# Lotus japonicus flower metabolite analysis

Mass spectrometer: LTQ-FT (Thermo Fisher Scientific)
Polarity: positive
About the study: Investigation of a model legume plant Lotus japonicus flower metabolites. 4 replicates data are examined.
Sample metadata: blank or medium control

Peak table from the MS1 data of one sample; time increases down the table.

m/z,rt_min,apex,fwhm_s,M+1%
239.149,49.58,7.5e3,33,-
249.206,49.60,4.3e4,7,-
294.264,49.60,4.0e4,21,-
327.201,49.62,5.2e3,8,-
349.184,49.63,5.2e4,3,-
207.159,49.63,5.8e3,6,-
345.231,49.63,4.1e3,5,-
393.209,49.68,8.0e3,3,-
432.281,49.68,7.7e3,18,-
229.141,49.68,9.4e3,11,-
261.131,49.70,2.5e4,10,-
240.180,49.70,2.4e3,4,-
217.105,49.71,1.1e4,11,-
239.149,49.71,7.5e3,6,-
266.232,49.73,5.7e4,9,-
207.159,49.78,6.2e3,6,-
948.720,49.78,3.6e3,8,-
327.201,49.79,4.6e3,9,-
344.226,49.81,6.1e4,3,-
250.210,49.81,3.7e4,3,-
224.185,49.81,6.7e3,5,-
239.149,49.82,4.7e3,4,-
295.267,49.84,2.5e4,3,-
261.131,49.84,2.4e4,6,-
349.186,49.90,5.3e4,3,-
328.233,49.90,4.4e4,3,-
249.206,49.90,4.1e4,4,-
300.202,49.92,2.1e4,13,-
240.181,49.94,3.4e3,5,-
285.210,49.95,7.2e3,3,-
261.131,49.95,2.5e4,4,-
224.186,49.95,6.8e3,8,-
252.217,49.95,5.7e3,11,-
207.159,49.95,4.8e3,4,-
393.210,49.97,3.5e3,5,-
324.207,50.09,1.3e3,20,-
217.958,50.26,4.6e3,8,-
232.978,50.28,1.7e3,4,-
280.868,50.41,3.9e2,15,-
